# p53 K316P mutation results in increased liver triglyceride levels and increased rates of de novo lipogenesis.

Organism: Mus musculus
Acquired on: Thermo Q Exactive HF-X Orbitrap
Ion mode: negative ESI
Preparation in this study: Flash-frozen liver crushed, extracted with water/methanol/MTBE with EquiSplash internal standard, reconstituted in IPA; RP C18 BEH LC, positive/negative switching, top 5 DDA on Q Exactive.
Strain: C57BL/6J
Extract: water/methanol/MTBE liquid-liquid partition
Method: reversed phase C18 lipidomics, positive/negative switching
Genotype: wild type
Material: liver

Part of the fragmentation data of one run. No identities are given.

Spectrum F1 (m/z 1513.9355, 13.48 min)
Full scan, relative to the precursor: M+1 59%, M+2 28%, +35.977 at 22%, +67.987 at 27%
152.995 37
253.217 40
279.233 100
280.239 13
281.249 28
352.008 12
678.822 11
710.991 21
1102.973 12
1445.955 14

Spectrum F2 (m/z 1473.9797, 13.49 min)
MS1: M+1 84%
152.995 38
217.029 4
279.233 100
280.237 8
281.248 16
303.233 5
305.249 10
415.226 21
433.237 7
719.470 3

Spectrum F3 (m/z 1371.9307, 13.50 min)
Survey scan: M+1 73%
152.995 62
227.202 54
253.216 100
279.232 72
281.248 33
407.340 25
497.753 22

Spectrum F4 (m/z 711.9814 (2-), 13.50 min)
152.995 17
173.596 5
215.574 23
253.217 52
254.220 7
279.233 100
280.236 15
281.249 56
282.251 8
302.198 5

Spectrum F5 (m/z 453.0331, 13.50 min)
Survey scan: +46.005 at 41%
87.940 7
143.011 28
213.014 58
353.680 8
356.765 9
443.182 8
453.035 100

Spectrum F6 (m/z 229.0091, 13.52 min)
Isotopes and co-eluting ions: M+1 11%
229.009 100

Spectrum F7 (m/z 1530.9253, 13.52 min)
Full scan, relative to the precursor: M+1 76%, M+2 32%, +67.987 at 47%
152.995 31
190.818 11
253.216 16
279.234 100
280.237 24
281.248 27
415.225 16
550.201 11
1059.810 12
1440.368 12

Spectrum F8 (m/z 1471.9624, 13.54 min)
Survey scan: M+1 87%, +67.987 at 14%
152.995 25
214.952 2
254.944 4
279.233 100
281.249 21
302.236 4
415.226 14
853.439 9
855.459 9
1471.952 12

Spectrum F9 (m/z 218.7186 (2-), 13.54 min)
61.010 55
61.013 50
62.048 27
113.738 27
132.990 37
154.992 29
170.987 52
178.992 100
198.982 89
198.999 75

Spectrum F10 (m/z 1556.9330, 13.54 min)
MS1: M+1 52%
109.391 12
152.996 31
252.374 12
279.233 100
280.237 18
281.249 27
362.359 13
711.362 19
1291.665 13
1300.689 12

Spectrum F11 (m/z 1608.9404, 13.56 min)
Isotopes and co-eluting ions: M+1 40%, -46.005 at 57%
152.995 26
279.233 100
280.234 13
281.249 23
400.143 14
487.372 15
711.175 21
791.977 14
1081.950 15
1468.818 14

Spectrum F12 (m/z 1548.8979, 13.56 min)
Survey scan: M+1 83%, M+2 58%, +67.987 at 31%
279.234 83
304.893 100
360.920 52
414.652 32
493.407 32
623.145 61
893.940 32
916.011 37
1047.510 33
1218.472 35

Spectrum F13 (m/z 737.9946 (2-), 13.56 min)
152.995 13
216.471 10
216.495 9
279.233 100
280.237 17
281.250 5
307.264 31
415.225 6
515.302 5
758.371 6

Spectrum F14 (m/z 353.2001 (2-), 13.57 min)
57.814 3
60.760 4
63.699 3
96.959 34
117.777 3
216.468 13
245.970 3
266.986 6
302.232 3
353.200 100

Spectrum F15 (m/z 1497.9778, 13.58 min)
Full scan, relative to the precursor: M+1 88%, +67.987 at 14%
152.995 27
254.944 4
279.233 100
281.248 4
302.184 3
307.264 20
415.226 11
853.442 6
881.466 7
1497.977 10

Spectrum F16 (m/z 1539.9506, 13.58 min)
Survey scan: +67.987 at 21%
152.995 22
254.946 5
279.233 100
281.250 26
415.226 12
853.438 9
855.457 8
919.851 3
961.849 3
1471.957 15

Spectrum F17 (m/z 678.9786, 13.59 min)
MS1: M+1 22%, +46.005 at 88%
61.012 8
66.884 3
166.992 100
302.239 8
314.987 17
678.979 17

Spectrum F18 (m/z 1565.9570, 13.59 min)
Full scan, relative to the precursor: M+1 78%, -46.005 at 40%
152.996 21
217.148 38
279.232 100
280.153 10
307.264 19
480.630 11
612.768 11
725.362 12
1497.990 16

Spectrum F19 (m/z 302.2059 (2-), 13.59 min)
58.091 29
60.720 31
79.586 27
196.866 26
213.368 28
216.988 34
217.146 100
256.026 36
257.021 48
315.673 30

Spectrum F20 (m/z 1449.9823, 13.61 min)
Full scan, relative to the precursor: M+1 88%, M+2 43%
152.995 39
265.232 2
279.233 100
281.249 23
391.832 2
415.226 23
417.239 3
433.236 10
695.462 6
697.481 7

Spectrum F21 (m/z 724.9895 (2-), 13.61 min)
152.995 14
279.233 100
280.236 18
281.249 38
282.251 7
415.226 8
416.231 1
710.263 2
1145.077 1
1300.060 1

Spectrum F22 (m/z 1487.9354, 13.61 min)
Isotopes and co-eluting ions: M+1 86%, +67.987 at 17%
152.995 20
270.969 3
279.233 100
281.249 19
302.192 8
415.226 16
705.291 4
871.425 5
882.246 3
1487.939 9

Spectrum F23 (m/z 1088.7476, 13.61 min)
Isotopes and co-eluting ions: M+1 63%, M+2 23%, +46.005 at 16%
143.118 83
155.081 57
186.123 56
197.128 100
256.200 36
310.211 36
868.982 43
893.621 64
1032.553 39
1088.749 46

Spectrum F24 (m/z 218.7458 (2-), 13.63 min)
61.012 32
72.709 18
132.990 35
154.992 35
170.987 50
178.992 65
181.556 17
190.993 23
198.982 100
199.000 54

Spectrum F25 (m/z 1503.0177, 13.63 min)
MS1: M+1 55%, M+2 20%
152.995 55
216.635 10
216.659 12
279.233 100
280.236 25
305.249 24
307.266 25
308.268 10
415.226 21
433.238 12

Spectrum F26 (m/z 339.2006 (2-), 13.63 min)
60.687 2
100.986 2
183.011 11
194.445 1
217.934 4
278.984 3
290.986 3
298.991 4
318.981 2
339.200 100

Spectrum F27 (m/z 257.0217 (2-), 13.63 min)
60.352 13
61.004 21
61.007 13
190.991 13
213.015 90
216.989 30
221.843 28
228.990 13
236.995 20
257.026 100

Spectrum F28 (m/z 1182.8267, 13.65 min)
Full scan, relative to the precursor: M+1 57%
197.130 18
215.062 100
215.087 29
302.190 25
701.396 19
721.763 19
767.519 20
997.880 21

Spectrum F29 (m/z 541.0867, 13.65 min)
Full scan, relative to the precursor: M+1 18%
61.011 11
195.023 10
201.846 6
213.014 78
236.754 5
346.847 5
497.097 100

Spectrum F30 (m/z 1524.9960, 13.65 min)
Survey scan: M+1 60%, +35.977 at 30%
152.995 44
253.451 17
279.233 100
280.237 39
555.763 19
628.267 21

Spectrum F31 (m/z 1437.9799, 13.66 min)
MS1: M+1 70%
152.995 59
194.041 10
205.041 11
267.235 27
279.234 100
281.249 26
415.229 17
429.977 10
709.651 14

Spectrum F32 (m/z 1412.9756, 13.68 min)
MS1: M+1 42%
148.998 33
152.995 74
223.882 39
241.218 65
279.234 100
281.249 63
415.233 39
674.679 40
918.007 46
1209.324 37

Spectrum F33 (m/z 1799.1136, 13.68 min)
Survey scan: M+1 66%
167.511 52
168.079 56
177.595 54
302.247 83
302.265 61
326.366 72
359.383 54
562.124 53
923.206 65
1799.115 100

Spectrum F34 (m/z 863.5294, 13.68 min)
61.003 100
107.915 44
180.893 51
213.014 95
237.055 46
282.948 49
284.796 53
347.009 52
829.603 55

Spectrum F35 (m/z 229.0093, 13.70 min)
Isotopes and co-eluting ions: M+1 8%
229.009 100

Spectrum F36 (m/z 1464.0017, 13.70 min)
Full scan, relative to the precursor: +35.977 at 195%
152.995 39
279.234 100
281.250 9
295.264 12
315.870 6
415.227 19
433.240 9
709.412 9
876.566 7

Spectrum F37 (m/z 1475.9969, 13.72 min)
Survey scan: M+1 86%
152.995 40
279.233 100
280.237 4
281.250 12
305.249 9
307.265 14
415.226 18
433.236 8
695.466 4
723.497 2

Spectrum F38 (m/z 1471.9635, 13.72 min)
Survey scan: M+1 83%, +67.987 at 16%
152.995 24
254.944 6
279.233 100
280.237 4
281.249 23
310.970 3
415.227 12
853.442 6
855.459 6
1471.960 9

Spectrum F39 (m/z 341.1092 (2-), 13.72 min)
59.013 58
71.013 36
89.023 100
101.024 29
113.023 22
119.034 33
179.056 16
216.620 20
300.991 15
320.997 14

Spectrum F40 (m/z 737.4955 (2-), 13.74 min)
152.995 15
279.233 100
280.236 13
281.249 17
302.241 5
305.249 12
307.264 21
415.224 6
702.684 3
895.216 3

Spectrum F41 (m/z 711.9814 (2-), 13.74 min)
152.995 17
253.217 35
255.233 15
279.233 100
280.237 15
281.249 46
306.059 5
364.930 5
391.223 5
415.222 7

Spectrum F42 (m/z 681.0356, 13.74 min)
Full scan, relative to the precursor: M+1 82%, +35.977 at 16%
61.002 97
292.353 57
314.954 56
335.691 57
394.206 74
681.036 100

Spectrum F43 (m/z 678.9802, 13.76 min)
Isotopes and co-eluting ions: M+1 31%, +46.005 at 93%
61.010 4
61.013 8
131.973 4
166.992 100
292.290 4
314.986 16
320.981 4
322.753 4
533.082 4
678.973 8

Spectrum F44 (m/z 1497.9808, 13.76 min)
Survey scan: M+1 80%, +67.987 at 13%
152.995 28
279.233 100
281.250 22
302.189 12
305.249 7
307.264 12
415.226 11
709.475 7
1094.936 7
1497.966 13

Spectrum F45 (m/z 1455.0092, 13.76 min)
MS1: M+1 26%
152.995 64
279.233 100
280.236 70
281.245 63
282.253 35
283.258 15
302.192 17
415.227 16
698.483 12
747.919 11

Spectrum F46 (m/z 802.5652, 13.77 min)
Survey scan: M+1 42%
61.013 100
75.277 45
170.414 43
279.234 67
302.243 81

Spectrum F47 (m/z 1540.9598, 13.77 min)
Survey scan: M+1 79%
135.614 16
152.995 30
197.202 18
279.234 100
280.236 19
460.111 17
710.895 34

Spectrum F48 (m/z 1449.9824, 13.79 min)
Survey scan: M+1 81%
152.995 40
255.234 3
279.233 100
280.237 7
281.249 21
302.237 4
415.226 20
433.235 9
695.466 4
697.480 4

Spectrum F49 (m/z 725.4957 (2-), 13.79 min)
152.995 22
253.217 2
279.233 100
280.237 18
281.249 90
282.252 10
307.266 2
415.228 8
416.232 2
417.240 4

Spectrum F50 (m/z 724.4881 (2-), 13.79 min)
152.995 14
255.234 2
279.233 100
280.237 17
281.249 28
282.250 1
300.180 1
415.225 7
416.226 1
1283.521 1

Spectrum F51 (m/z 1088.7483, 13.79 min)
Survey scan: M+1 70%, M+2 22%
143.118 48
155.083 88
194.103 45
197.129 100
225.159 43
324.398 39
670.256 49
819.484 39
852.021 53
893.612 47

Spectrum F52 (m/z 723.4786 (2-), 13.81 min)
152.995 17
216.649 11
224.373 2
242.730 3
279.233 100
280.236 8
283.264 4
358.045 2
415.227 5
820.155 3

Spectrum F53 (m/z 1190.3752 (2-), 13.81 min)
227.338 7
279.233 100
280.237 19
281.249 93
282.252 10
302.238 11
307.267 11
415.226 16
484.090 6
705.744 8

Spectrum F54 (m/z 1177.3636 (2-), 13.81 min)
279.233 76
280.237 11
281.249 100
282.252 12
325.391 6
415.225 12
417.239 7
501.438 6
709.913 7
2321.467 7

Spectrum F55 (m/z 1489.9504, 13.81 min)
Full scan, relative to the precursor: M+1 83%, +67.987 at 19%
152.995 35
279.233 100
281.248 43
302.187 18
374.130 8
415.225 13
681.527 9
710.057 10
871.439 12
878.404 9

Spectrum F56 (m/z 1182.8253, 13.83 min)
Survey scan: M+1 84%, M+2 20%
85.916 13
94.110 12
143.152 14
197.129 19
215.055 24
215.079 100
280.203 21
306.815 14

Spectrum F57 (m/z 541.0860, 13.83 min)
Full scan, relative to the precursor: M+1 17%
129.856 5
160.967 5
195.024 7
213.014 83
217.929 9
217.950 5
257.003 5
292.705 5
414.202 5
497.095 100

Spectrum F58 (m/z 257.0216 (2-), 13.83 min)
61.010 11
74.975 7
192.990 9
213.014 76
216.989 36
219.844 39
220.845 21
221.842 100
228.989 20
236.996 24

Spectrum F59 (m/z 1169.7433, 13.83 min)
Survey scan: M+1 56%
125.998 8
152.996 19
208.765 9
279.233 100
281.250 25
302.238 11
415.229 17
725.203 11
897.410 9

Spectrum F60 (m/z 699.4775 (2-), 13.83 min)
152.995 40
227.202 20
253.217 62
255.233 71
279.233 92
281.249 100
302.088 11
369.752 10
458.257 10
1206.527 12

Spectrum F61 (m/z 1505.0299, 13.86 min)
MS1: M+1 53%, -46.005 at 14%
152.995 55
218.993 13
279.233 100
280.236 25
302.189 18
307.264 50
308.266 18
415.226 24
416.226 13
433.240 10

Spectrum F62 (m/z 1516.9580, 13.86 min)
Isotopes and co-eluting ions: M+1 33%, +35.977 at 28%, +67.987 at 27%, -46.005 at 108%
152.995 34
255.233 30
279.232 100
280.237 24
281.249 33
574.965 13
710.824 16
799.715 15
1448.941 19

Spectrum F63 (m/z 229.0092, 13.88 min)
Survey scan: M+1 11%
229.009 100

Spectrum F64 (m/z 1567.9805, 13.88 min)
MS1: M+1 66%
152.995 30
279.233 100
281.246 26
307.266 10
415.226 13
709.141 10
711.723 11
1429.954 11

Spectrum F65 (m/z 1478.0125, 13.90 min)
152.995 39
279.233 100
281.248 19
307.265 14
309.280 8
415.225 22
433.236 7
697.478 4
723.500 3
725.510 3

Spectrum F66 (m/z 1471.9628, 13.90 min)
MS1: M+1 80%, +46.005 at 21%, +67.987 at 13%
152.995 26
279.233 100
280.236 8
281.249 21
415.225 11
710.669 6
855.445 10
1019.962 4
1151.657 5
1471.955 12

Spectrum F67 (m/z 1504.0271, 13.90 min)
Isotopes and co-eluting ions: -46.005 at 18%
152.995 33
279.233 100
281.250 7
305.249 11
307.264 33
376.758 7
415.226 22
689.082 6
710.204 7
723.494 9

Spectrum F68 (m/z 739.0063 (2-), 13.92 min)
152.995 16
279.234 100
280.236 20
281.249 39
303.235 10
307.264 29
309.281 12
324.326 6
415.227 9
713.368 7

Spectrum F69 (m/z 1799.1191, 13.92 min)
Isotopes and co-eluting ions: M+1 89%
257.422 54
278.027 63
395.071 50
493.463 56
1145.210 65
1799.096 100

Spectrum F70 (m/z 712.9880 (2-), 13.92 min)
152.995 25
157.125 7
253.218 8
255.234 47
279.234 100
280.238 14
281.249 73
282.253 11
391.228 8
417.243 7

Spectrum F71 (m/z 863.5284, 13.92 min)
61.003 76
64.945 33
110.145 31
213.015 100
441.392 32

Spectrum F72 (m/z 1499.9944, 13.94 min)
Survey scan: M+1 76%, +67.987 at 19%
152.995 34
254.945 9
279.233 100
281.248 24
307.265 16
309.281 9
415.227 16
855.446 5
1276.333 5
1499.984 14

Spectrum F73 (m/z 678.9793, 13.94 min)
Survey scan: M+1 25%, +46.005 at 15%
61.012 11
101.130 4
166.992 100
314.987 16
340.718 5
678.978 13

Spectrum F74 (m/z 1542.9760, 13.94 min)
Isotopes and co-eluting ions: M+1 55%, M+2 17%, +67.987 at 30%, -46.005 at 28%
114.888 17
152.994 37
279.234 100
280.236 20
281.249 57
415.230 17
415.456 16
630.787 17
1474.984 25
1514.903 17

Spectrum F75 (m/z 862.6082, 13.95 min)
60.764 42
63.598 31
69.272 29
84.159 28
137.750 29
213.014 61
216.468 54
216.493 100
238.299 30

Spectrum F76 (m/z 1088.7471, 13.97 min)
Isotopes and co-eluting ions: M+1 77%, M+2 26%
101.071 39
127.883 41
143.118 74
155.082 84
186.124 48
197.129 100
453.756 39
703.162 44
932.986 40
1088.749 48

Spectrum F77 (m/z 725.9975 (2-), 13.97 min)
152.995 23
255.233 4
279.233 98
280.236 20
281.249 100
282.252 16
283.259 3
307.263 3
415.225 7
417.239 4

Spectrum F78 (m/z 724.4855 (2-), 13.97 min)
152.995 10
162.345 3
279.233 100
280.236 20
281.249 20
363.021 4
415.224 6
495.014 3
563.152 3
752.927 3

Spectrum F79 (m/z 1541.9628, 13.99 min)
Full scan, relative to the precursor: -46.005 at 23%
107.171 20
127.128 20
152.996 25
173.668 21
279.233 100
281.248 60
296.181 21
380.026 22
596.524 20
612.908 19

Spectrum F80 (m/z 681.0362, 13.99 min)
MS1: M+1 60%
61.006 100
452.036 60
452.883 51
681.039 94

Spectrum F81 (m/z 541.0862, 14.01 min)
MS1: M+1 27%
88.885 4
195.023 10
213.014 78
421.936 5
474.221 4
497.096 100

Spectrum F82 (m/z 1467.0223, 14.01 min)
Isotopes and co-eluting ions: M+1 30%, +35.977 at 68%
152.995 67
166.020 33
209.777 33
279.232 100
281.246 39
302.234 38

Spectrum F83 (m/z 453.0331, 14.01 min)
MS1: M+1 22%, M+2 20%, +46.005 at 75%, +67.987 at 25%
82.064 9
143.010 21
206.120 10
213.013 43
218.768 10
373.012 9
453.035 100

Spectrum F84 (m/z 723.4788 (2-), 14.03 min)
152.995 16
194.790 3
217.940 12
279.233 100
279.268 6
280.237 10
283.265 5

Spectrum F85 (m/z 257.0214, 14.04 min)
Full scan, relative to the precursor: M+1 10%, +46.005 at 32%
92.995 15
188.996 18
209.002 18
213.014 100
216.989 58
218.246 44
221.842 42
228.989 27
236.996 31
239.165 18

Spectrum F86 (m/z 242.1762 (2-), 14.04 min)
60.674 2
92.994 2
181.159 32
198.186 4
202.993 2
218.250 2
222.999 2
224.165 8
225.149 48
242.176 100

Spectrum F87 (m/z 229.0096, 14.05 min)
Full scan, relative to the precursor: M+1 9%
229.009 100

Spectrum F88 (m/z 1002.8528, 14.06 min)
159.057 77
163.040 83
207.818 73
263.286 83
278.079 81
313.742 100
384.870 88

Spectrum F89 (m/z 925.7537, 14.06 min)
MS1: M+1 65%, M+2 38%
193.965 95
418.170 100
607.871 98
611.115 93

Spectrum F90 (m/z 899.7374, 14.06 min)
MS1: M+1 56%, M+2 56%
159.003 65
270.845 64
403.406 74
703.604 100

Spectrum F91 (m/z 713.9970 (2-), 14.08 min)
152.995 20
255.233 44
256.237 6
279.233 47
280.236 10
281.249 100
282.252 18
302.189 7
391.226 5
415.227 4

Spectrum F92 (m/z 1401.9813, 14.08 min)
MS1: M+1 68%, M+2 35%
152.995 70
253.218 41
255.233 100
281.250 44
814.890 19
954.394 22

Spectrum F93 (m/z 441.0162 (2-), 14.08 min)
60.833 15
79.440 9
96.960 11
120.416 11
215.654 49
224.146 9
238.538 10
306.096 9
420.992 9
441.017 100

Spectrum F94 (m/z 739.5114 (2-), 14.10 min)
152.995 15
218.465 9
279.233 100
280.237 17
281.249 71
284.548 9
307.265 29
309.281 33
414.415 9
415.226 14

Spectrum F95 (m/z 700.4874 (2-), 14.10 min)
152.995 20
253.216 14
255.233 100
256.236 9
279.232 45
280.239 5
281.249 78
282.251 8
302.192 9
391.224 7

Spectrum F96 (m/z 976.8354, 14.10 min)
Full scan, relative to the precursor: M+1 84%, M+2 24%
115.157 71
119.143 79
704.961 76
953.835 100

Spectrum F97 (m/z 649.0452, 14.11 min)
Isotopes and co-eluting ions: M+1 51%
61.001 15
61.004 26
66.888 13
180.204 12
302.191 27
435.023 30
649.044 100

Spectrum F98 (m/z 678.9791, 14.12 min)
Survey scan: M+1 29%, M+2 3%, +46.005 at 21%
61.003 7
61.006 10
166.992 100
177.836 4
181.845 5
302.193 9
314.986 21
491.517 5
678.975 11

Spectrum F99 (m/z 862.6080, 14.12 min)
61.010 100
61.013 50
213.015 99
271.067 47
708.854 65
807.855 56

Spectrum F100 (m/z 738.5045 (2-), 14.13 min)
109.787 11
152.995 18
258.654 12
279.233 100
279.424 11
280.238 17
281.249 43
293.114 11
307.263 31
702.735 17
